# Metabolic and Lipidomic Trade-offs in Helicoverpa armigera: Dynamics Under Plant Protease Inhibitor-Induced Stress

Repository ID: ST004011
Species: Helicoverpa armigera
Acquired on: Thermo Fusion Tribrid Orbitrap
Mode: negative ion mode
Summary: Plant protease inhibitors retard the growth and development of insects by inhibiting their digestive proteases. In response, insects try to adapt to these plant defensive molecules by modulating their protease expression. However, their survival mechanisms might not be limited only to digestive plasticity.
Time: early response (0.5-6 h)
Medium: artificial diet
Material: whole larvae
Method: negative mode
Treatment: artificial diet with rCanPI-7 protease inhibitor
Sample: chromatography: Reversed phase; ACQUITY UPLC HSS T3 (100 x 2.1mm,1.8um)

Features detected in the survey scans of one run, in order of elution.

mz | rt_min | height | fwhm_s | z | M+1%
557.274 | 1.58 | 1.7e4 | 19 | - | -
636.316 | 1.58 | 1.5e4 | 25 | - | -
595.257 | 1.61 | 4.5e4 | 9 | - | -
323.168 | 1.61 | 1.6e4 | 16 | - | -
447.143 | 1.61 | 1.3e4 | 11 | - | -
269.212 | 1.64 | 7.8e4 | 25 | 1 | 16
1191.585 | 1.64 | 6.0e4 | 12 | 1 | 62
1138.546 | 1.64 | 4.3e4 | 16 | - | -
1160.529 | 1.64 | 4.2e4 | 16 | 1 | 64
625.414 | 1.64 | 2.5e4 | 12 | - | -
695.216 | 1.64 | 1.4e4 | 16 | - | -
1116.565 | 1.67 | 8.9e4 | 18 | 1 | 68
544.267 | 1.67 | 4.0e4 | 14 | 1 | 30
1085.507 | 1.67 | 2.9e4 | 7 | - | -
339.254 | 1.67 | 2.7e4 | 28 | - | -
828.486 | 1.67 | 2.2e4 | 11 | - | -
618.235 | 1.67 | 2.0e4 | 7 | - | -
423.276 | 1.67 | 1.7e4 | 11 | - | -
520.246 | 1.70 | 7.9e4 | 18 | 1 | 22
788.509 | 1.70 | 7.9e4 | 9 | 1 | 38
1112.606 | 1.70 | 7.8e4 | 11 | 1 | 64
502.294 | 1.70 | 6.1e4 | 12 | 1 | 28
595.318 | 1.70 | 5.8e4 | 16 | - | -
680.306 | 1.70 | 5.5e4 | 19 | 1 | 38
1079.633 | 1.70 | 5.3e4 | 12 | 1 | 59
562.296 | 1.70 | 5.0e4 | 11 | - | -
461.280 | 1.70 | 2.8e4 | 12 | - | -
1063.527 | 1.70 | 2.5e4 | 19 | - | -
595.327 | 1.70 | 2.4e4 | 19 | - | -
481.256 | 1.70 | 1.7e4 | 16 | - | -
595.334 | 1.70 | 1.5e4 | 12 | - | -
554.283 | 1.70 | 1.4e4 | 14 | - | -
461.254 | 1.70 | 1.0e4 | 60 | - | -
816.381 | 1.70 | 9.5e3 | 18 | - | -
760.261 | 1.70 | 9.4e3 | 32 | - | -
353.200 | 1.73 | 8.4e4 | 14 | 1 | 19
1059.568 | 1.73 | 7.2e4 | 14 | 1 | 70
1041.544 | 1.73 | 6.8e4 | 16 | 1 | 63
552.286 | 1.73 | 4.7e4 | 12 | - | -
1092.541 | 1.73 | 4.3e4 | 12 | - | -
786.440 | 1.73 | 3.5e4 | 11 | - | -
629.333 | 1.73 | 3.0e4 | 14 | - | -
574.187 | 1.73 | 3.0e4 | 18 | - | -
646.277 | 1.73 | 2.7e4 | 18 | - | -
812.546 | 1.73 | 2.4e4 | 11 | - | -
471.211 | 1.73 | 2.1e4 | 18 | - | -
692.274 | 1.73 | 1.9e4 | 18 | - | -
1128.559 | 1.73 | 1.6e4 | 19 | - | -
594.307 | 1.73 | 1.6e4 | 18 | - | -
688.182 | 1.73 | 1.5e4 | 23 | - | -
588.244 | 1.73 | 1.5e4 | 21 | - | -
333.202 | 1.73 | 1.5e4 | 27 | - | -
477.270 | 1.76 | 7.9e4 | 16 | - | -
1017.521 | 1.76 | 7.8e4 | 18 | 1 | 53
558.225 | 1.76 | 7.3e4 | 23 | 1 | 23
971.515 | 1.76 | 6.8e4 | 16 | 1 | 49
645.305 | 1.76 | 4.8e4 | 21 | 1 | 30
277.217 | 1.76 | 3.9e4 | 14 | - | -
331.205 | 1.76 | 3.7e4 | 14 | - | -
408.312 | 1.76 | 3.0e4 | 11 | - | -
586.292 | 1.76 | 2.3e4 | 14 | - | -
576.295 | 1.76 | 2.2e4 | 23 | 1 | 24
620.193 | 1.76 | 2.2e4 | 21 | 1 | 39
295.237 | 1.76 | 1.9e4 | 27 | - | -
832.445 | 1.76 | 1.9e4 | 14 | - | -
619.186 | 1.76 | 1.9e4 | 21 | - | -
832.572 | 1.76 | 1.8e4 | 11 | - | -
562.350 | 1.76 | 1.7e4 | 14 | - | -
629.500 | 1.76 | 1.5e4 | 14 | - | -
477.345 | 1.76 | 1.5e4 | 14 | - | -
439.284 | 1.76 | 1.2e4 | 11 | - | -
637.432 | 1.76 | 1.1e4 | 50 | - | -
1055.478 | 1.76 | 9.8e3 | 19 | - | -
588.256 | 1.79 | 7.0e4 | 32 | 1 | 30
424.247 | 1.79 | 6.6e4 | 19 | 1 | 23
1039.502 | 1.79 | 5.2e4 | 18 | 1 | 58
474.290 | 1.79 | 4.1e4 | 14 | - | -
627.431 | 1.79 | 3.6e4 | 11 | - | -
1107.489 | 1.79 | 2.7e4 | 21 | - | -
520.299 | 1.79 | 2.7e4 | 19 | - | -
1139.550 | 1.79 | 2.5e4 | 16 | - | -
315.265 | 1.79 | 2.0e4 | 14 | - | -
579.285 | 1.79 | 1.9e4 | 21 | - | -
699.294 | 1.79 | 1.9e4 | 23 | - | -
405.264 | 1.79 | 1.7e4 | 14 | - | -
572.241 | 1.79 | 1.5e4 | 21 | - | -
858.512 | 1.79 | 1.5e4 | 11 | - | -
1101.474 | 1.79 | 1.5e4 | 21 | - | -
1181.596 | 1.79 | 1.2e4 | 11 | - | -
631.516 | 1.82 | 6.4e4 | 7 | 1 | 44
383.241 | 1.82 | 5.8e4 | 14 | 1 | 16
604.220 | 1.82 | 5.5e4 | 26 | 1 | 34
378.250 | 1.82 | 4.2e4 | 9 | - | -
397.226 | 1.82 | 4.0e4 | 14 | - | -
880.548 | 1.82 | 3.4e4 | 11 | - | -
1127.556 | 1.82 | 2.7e4 | 18 | - | -
400.271 | 1.82 | 2.5e4 | 11 | - | -
468.272 | 1.82 | 2.2e4 | 14 | - | -
611.489 | 1.82 | 2.1e4 | 14 | - | -
580.288 | 1.82 | 1.9e4 | 23 | - | -
667.437 | 1.82 | 1.4e4 | 11 | - | -
415.179 | 1.82 | 1.4e4 | 11 | - | -
812.509 | 1.82 | 1.4e4 | 14 | - | -
1033.490 | 1.82 | 1.2e4 | 12 | - | -
830.531 | 1.85 | 6.3e4 | 12 | 1 | 46
524.298 | 1.85 | 6.2e4 | 14 | 1 | 27
520.291 | 1.85 | 5.9e4 | 9 | - | -
270.208 | 1.85 | 5.5e4 | 14 | 1 | 15
421.227 | 1.85 | 4.8e4 | 16 | - | -
441.253 | 1.85 | 4.0e4 | 18 | - | -
626.211 | 1.85 | 3.6e4 | 30 | - | -
417.286 | 1.85 | 3.4e4 | 30 | - | -
672.208 | 1.85 | 3.4e4 | 30 | 1 | 29
418.256 | 1.85 | 3.2e4 | 9 | - | -
453.322 | 1.85 | 3.1e4 | 18 | - | -
982.544 | 1.85 | 2.6e4 | 11 | - | -
473.265 | 1.85 | 2.4e4 | 16 | - | -
532.222 | 1.85 | 2.4e4 | 28 | - | -
876.536 | 1.85 | 2.1e4 | 9 | - | -
583.289 | 1.85 | 1.9e4 | 18 | - | -
467.288 | 1.85 | 1.4e4 | 9 | - | -
602.206 | 1.85 | 1.3e4 | 18 | - | -
756.169 | 1.85 | 1.2e4 | 11 | - | -
515.243 | 1.85 | 1.2e4 | 7 | - | -
559.240 | 1.85 | 9.6e3 | 30 | - | -
462.263 | 1.88 | 5.8e4 | 19 | - | -
698.290 | 1.88 | 4.7e4 | 25 | - | -
391.237 | 1.88 | 3.0e4 | 11 | - | -
694.199 | 1.88 | 2.2e4 | 34 | 1 | 32
483.333 | 1.88 | 1.9e4 | 30 | - | -
455.186 | 1.88 | 1.7e4 | 9 | - | -
872.577 | 1.88 | 1.7e4 | 9 | - | -
920.500 | 1.88 | 1.7e4 | 11 | - | -
1028.549 | 1.88 | 1.4e4 | 11 | - | -
852.513 | 1.88 | 1.4e4 | 9 | - | -
656.230 | 1.88 | 1.1e4 | 23 | - | -
436.247 | 1.88 | 1.0e4 | 14 | - | -
500.184 | 1.88 | 1.0e4 | 11 | - | -
766.278 | 1.91 | 1.9e4 | 30 | 1 | 40
493.257 | 1.91 | 1.8e4 | 25 | - | -
1108.492 | 1.91 | 1.7e4 | 21 | - | -
590.310 | 1.91 | 1.7e4 | 12 | - | -
445.260 | 1.91 | 1.3e4 | 32 | - | -
531.073 | 1.91 | 1.2e4 | 11 | - | -
423.247 | 1.93 | 8.4e4 | 12 | - | -
746.213 | 1.93 | 4.7e4 | 20 | 1 | 27
491.235 | 1.93 | 2.7e4 | 12 | - | -
814.200 | 1.93 | 2.5e4 | 21 | - | -
740.196 | 1.93 | 2.1e4 | 34 | - | -
418.289 | 1.93 | 1.1e4 | 25 | - | -
282.207 | 1.93 | 9.9e3 | 21 | - | -
602.310 | 1.93 | 9.7e3 | 14 | - | -
834.265 | 1.93 | 9.3e3 | 12 | - | -
271.228 | 1.96 | 6.2e4 | 21 | 1 | 18
393.276 | 1.96 | 4.5e4 | 12 | 1 | 20
405.241 | 1.96 | 4.3e4 | 16 | - | -
562.281 | 1.96 | 4.1e4 | 14 | 1 | 29
575.260 | 1.96 | 3.4e4 | 18 | 1 | 35
600.208 | 1.96 | 2.3e4 | 30 | - | -
365.188 | 1.96 | 2.2e4 | 19 | - | -
402.241 | 1.96 | 1.9e4 | 14 | - | -
435.248 | 1.96 | 1.8e4 | 12 | - | -
762.187 | 1.96 | 1.5e4 | 23 | - | -
668.196 | 1.96 | 1.5e4 | 25 | - | -
578.226 | 1.96 | 1.5e4 | 35 | - | -
643.248 | 1.96 | 1.4e4 | 16 | - | -
338.197 | 1.96 | 1.4e4 | 87 | - | -
808.183 | 1.96 | 1.4e4 | 20 | - | -
433.281 | 1.96 | 1.4e4 | 16 | - | -
407.257 | 1.96 | 1.4e4 | 27 | - | -
620.321 | 1.96 | 1.4e4 | 21 | - | -
485.279 | 1.96 | 1.1e4 | 9 | - | -
627.214 | 1.96 | 1.0e4 | 27 | - | -
283.228 | 1.96 | 1.0e4 | 23 | - | -
397.271 | 1.96 | 1.0e4 | 7 | - | -
876.171 | 1.96 | 9.7e3 | 14 | - | -
666.060 | 1.99 | 5.4e4 | 16 | 1 | 40
341.269 | 1.99 | 4.6e4 | 14 | 1 | 22
437.291 | 1.99 | 3.4e4 | 16 | 1 | 35
621.304 | 1.99 | 3.3e4 | 18 | 1 | 35
391.285 | 1.99 | 3.0e4 | 11 | 1 | 24
548.299 | 1.99 | 2.5e4 | 21 | 1 | 36
295.217 | 1.99 | 2.4e4 | 9 | - | -
747.374 | 1.99 | 1.8e4 | 18 | 1 | 44
1013.585 | 1.99 | 1.5e4 | 11 | - | -
407.328 | 1.99 | 1.4e4 | 11 | - | -
528.286 | 1.99 | 1.3e4 | 12 | - | -
967.579 | 1.99 | 1.2e4 | 9 | - | -
1035.567 | 1.99 | 1.1e4 | 9 | - | -
810.265 | 1.99 | 9.3e3 | 11 | - | -
416.273 | 1.99 | 9.1e3 | 18 | - | -
378.150 | 2.02 | 4.8e4 | 14 | - | -
591.463 | 2.02 | 4.3e4 | 11 | 1 | 37
674.290 | 2.02 | 3.7e4 | 14 | 1 | 33
387.114 | 2.02 | 2.2e4 | 25 | - | -
742.278 | 2.02 | 1.8e4 | 14 | 1 | 29
687.388 | 2.02 | 1.7e4 | 16 | - | -
860.467 | 2.02 | 1.5e4 | 11 | - | -
465.323 | 2.02 | 1.5e4 | 44 | - | -
379.210 | 2.02 | 1.2e4 | 12 | - | -
